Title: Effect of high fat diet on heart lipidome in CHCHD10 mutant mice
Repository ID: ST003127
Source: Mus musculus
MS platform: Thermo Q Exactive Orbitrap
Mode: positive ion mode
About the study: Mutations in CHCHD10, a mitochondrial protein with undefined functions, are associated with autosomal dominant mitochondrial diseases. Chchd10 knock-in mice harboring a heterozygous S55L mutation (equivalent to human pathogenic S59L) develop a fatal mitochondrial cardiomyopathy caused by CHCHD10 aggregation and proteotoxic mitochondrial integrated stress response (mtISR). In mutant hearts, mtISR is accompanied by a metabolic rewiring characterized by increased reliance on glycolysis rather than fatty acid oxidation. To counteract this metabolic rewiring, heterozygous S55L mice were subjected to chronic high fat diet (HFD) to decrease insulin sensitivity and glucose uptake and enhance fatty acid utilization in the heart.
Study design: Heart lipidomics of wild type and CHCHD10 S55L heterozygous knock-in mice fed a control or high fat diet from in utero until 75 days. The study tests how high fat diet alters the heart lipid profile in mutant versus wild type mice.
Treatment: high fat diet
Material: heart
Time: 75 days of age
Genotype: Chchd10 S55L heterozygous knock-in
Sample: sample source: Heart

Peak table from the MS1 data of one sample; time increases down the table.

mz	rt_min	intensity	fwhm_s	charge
841.6412	17.31	1.0e6	5	-
710.5124	17.31	7.0e5	10	-
690.5075	17.33	1.6e6	15	-
700.5715	17.35	2.6e6	10	1
690.5420	17.35	2.6e6	10	-
846.5419	17.35	2.1e6	13	1
605.5403	17.35	1.7e6	21	-
778.5353	17.37	1.4e6	15	1
698.5105	17.37	8.8e5	12	-
385.3460	17.37	3.9e5	10	-
499.5208	17.38	1.2e6	9	-
808.4819	17.40	2.4e6	11	-
810.5234	17.42	1.6e6	13	-
850.5568	17.42	1.6e6	10	-
867.6555	17.42	1.4e6	9	-
804.4923	17.42	1.3e6	11	-
749.6154	17.44	4.3e6	13	1
731.6051	17.44	9.8e5	8	-
775.5928	17.46	3.9e6	14	1
785.6626	17.46	1.9e6	9	-
805.4959	17.46	1.2e6	13	-
751.6001	17.46	8.9e5	9	-
492.4766	17.46	8.6e5	6	-
913.5789	17.48	3.2e6	11	1
856.5784	17.48	1.2e6	15	1
745.5586	17.48	1.0e6	8	-
739.5730	17.48	1.0e6	5	-
823.5447	17.48	6.3e5	10	-
716.5558	17.50	1.5e6	6	-
927.5331	17.50	1.2e6	7	-
911.5610	17.52	5.8e6	10	1
804.5268	17.52	9.1e5	9	-
798.5309	17.52	8.9e5	10	-
706.5397	17.52	5.6e5	8	-
804.5872	17.54	3.1e6	11	-
766.6314	17.54	2.5e6	10	1
738.6211	17.54	9.1e5	7	-
554.4778	17.54	3.4e5	13	-
770.5872	17.56	1.8e6	10	-
752.6610	17.56	4.8e5	7	-
339.2891	17.56	3.0e5	10	-
818.5663	17.58	2.4e6	10	1
576.5707	17.58	1.0e6	14	1
341.3045	17.58	4.9e5	11	-
814.5701	17.60	2.7e6	8	-
531.4070	17.60	2.1e6	45	-
1191.7720	17.60	1.5e6	9	1
918.6867	17.60	1.2e6	9	1
754.4766	17.60	1.2e6	6	1
774.5895	17.61	3.0e6	11	-
918.6069	17.61	1.1e6	10	1
844.6193	17.61	9.5e5	7	-
901.5785	17.61	8.2e5	7	-
388.3418	17.61	7.0e5	8	-
780.5884	17.61	7.0e5	15	-
795.5657	17.61	6.5e5	21	-
641.5499	17.63	1.2e6	8	1
817.6426	17.63	1.0e6	7	1
781.5909	17.63	6.9e5	11	-
625.4904	17.63	3.2e5	9	-
575.5034	17.65	5.9e6	9	1
526.2928	17.65	1.8e6	13	-
864.5729	17.65	1.0e6	14	-
786.4819	17.67	3.6e6	13	1
849.6470	17.67	3.2e6	10	1
508.2819	17.67	2.4e6	13	1
749.4736	17.67	2.3e6	9	-
364.2605	17.67	1.8e6	8	-
749.4400	17.67	1.0e6	6	-
532.4107	17.67	8.6e5	7	-
848.6142	17.67	7.8e5	15	-
607.5081	17.69	5.8e6	10	1
518.4929	17.69	5.4e6	9	1
536.5036	17.69	3.9e6	9	1
385.2733	17.69	2.2e6	13	1
862.6197	17.69	1.4e6	11	-
429.3723	17.69	1.2e6	11	-
882.5842	17.69	6.3e5	9	-
886.6301	17.71	3.4e6	16	1
843.6570	17.71	1.2e6	9	1
749.5871	17.71	1.1e6	7	-
780.4917	17.71	1.1e6	11	-
527.2956	17.71	5.8e5	10	-
601.5190	17.73	5.7e6	10	1
860.5431	17.73	2.4e6	15	-
654.5528	17.73	1.4e6	9	-
804.5519	17.73	1.4e6	14	1
829.6408	17.73	7.4e5	6	-
805.6428	17.75	1.3e6	9	1
390.2764	17.75	5.5e5	8	-
801.6483	17.75	3.0e5	7	-
633.5237	17.77	2.1e6	9	1
807.6366	17.77	1.7e6	10	1
812.5004	17.79	2.1e6	9	-
920.6006	17.79	1.5e6	7	-
780.6328	17.79	7.7e5	7	-
781.4969	17.79	6.3e5	5	-
954.6069	17.81	2.4e6	10	1
875.6614	17.81	1.7e6	10	-
852.5755	17.81	6.9e5	6	-
816.5879	17.84	2.3e6	5	1
764.5553	17.84	1.5e6	7	-
745.5841	17.86	3.3e6	9	-
832.5854	17.86	3.3e6	13	1
754.5393	17.86	1.1e6	7	-
591.5337	17.90	2.8e6	8	-
874.5552	17.92	1.3e6	14	-
835.4500	17.94	1.7e6	9	-
518.4931	17.96	7.0e5	8	-
788.5150	17.98	3.2e6	11	-
924.5997	17.98	3.2e6	13	1
800.5556	18.00	3.8e6	8	1
625.5198	18.00	2.7e6	10	1
872.5536	18.02	5.8e6	18	1
892.6555	18.02	1.4e6	8	-
812.5451	18.04	1.4e6	10	-
710.5596	18.05	5.8e6	9	-
570.5469	18.05	3.0e6	10	1
780.5904	18.05	2.3e6	10	-
989.7072	18.05	9.8e5	8	-
628.5387	18.05	4.6e5	8	-
796.5247	18.07	8.3e5	8	-
601.5180	18.07	7.9e5	8	-
770.5110	18.07	7.6e5	6	-
688.5649	18.07	6.7e5	12	-
814.5302	18.09	4.2e6	6	1
733.5472	18.09	3.5e6	10	-
651.5322	18.09	2.0e6	9	1
807.5712	18.09	1.1e6	8	-
765.5259	18.09	8.2e5	6	-
911.5633	18.09	7.9e5	8	-
791.5773	18.09	7.9e5	10	-
391.2835	18.09	7.4e5	9	-
830.5065	18.09	7.4e5	6	-
833.5882	18.09	6.8e5	7	-
791.5422	18.11	1.0e6	9	-
703.5757	18.11	8.0e5	9	-
912.6443	18.11	5.0e5	6	-
814.5706	18.13	2.5e6	6	-
531.4068	18.13	2.2e6	10	1
762.4840	18.13	1.8e6	5	-
580.4937	18.13	9.6e5	5	-
886.6283	18.13	8.4e5	5	-
508.5815	18.15	5.7e6	9	1
719.6049	18.15	1.2e6	7	-
583.5082	18.17	3.3e6	9	1
806.6042	18.17	2.9e6	10	1
862.5584	18.17	1.4e6	9	1
825.6460	18.17	1.3e6	8	-
361.2733	18.17	1.0e6	7	-
364.2605	18.17	7.1e5	9	-
862.6308	18.19	4.8e6	17	1
780.5536	18.19	2.7e6	10	1
848.6135	18.19	1.2e6	13	-
372.3186	18.19	1.1e6	15	-
502.2923	18.19	1.1e6	10	-
730.5388	18.19	1.0e6	11	-
782.6022	18.19	9.6e5	10	-
735.6265	18.21	3.9e6	9	-
890.6550	18.21	2.0e6	6	1
763.5462	18.21	1.8e6	8	-
851.6655	18.21	7.9e5	6	-
896.5991	18.23	2.0e6	10	-
762.5377	18.27	2.6e6	11	-
609.5233	18.27	1.8e6	11	-
864.5717	18.27	1.6e6	7	-
819.5727	18.27	1.2e6	9	-
798.5421	18.28	3.3e6	9	1
930.6063	18.28	2.4e6	8	1
865.5781	18.30	5.1e6	13	1
530.5411	18.30	3.2e6	10	-
753.5868	18.30	2.7e6	8	-
780.5881	18.32	3.8e6	6	-
495.5262	18.32	1.9e6	8	-
849.5562	18.42	4.3e6	6	-
848.5564	18.42	3.9e6	11	-
900.5954	18.42	2.4e6	9	-
627.5338	18.42	1.2e6	9	-
908.6220	18.46	3.5e6	9	-
369.3515	18.46	3.5e6	8	-
848.6132	18.46	2.0e6	11	-
766.5744	18.46	1.8e6	5	-
1087.7384	18.48	2.3e6	8	-
773.5887	18.48	1.1e6	8	-
631.5657	18.49	3.7e6	11	1
770.6049	18.51	6.1e6	11	1
862.6316	18.51	4.2e6	11	-
383.3307	18.51	1.8e6	11	-
879.6572	18.51	1.8e6	7	-
531.4080	18.51	1.6e6	9	-
893.6727	18.53	4.0e6	8	1
742.5713	18.53	1.5e6	8	-
632.5246	18.55	3.6e6	5	1
550.6278	18.55	1.4e6	7	-
815.6216	18.59	4.4e6	8	-
728.5504	18.63	2.7e6	8	-
651.5049	18.65	1.8e6	14	-
793.5876	18.74	1.1e6	10	-
797.5898	18.76	3.6e6	9	1
743.5364	18.76	1.4e6	7	-
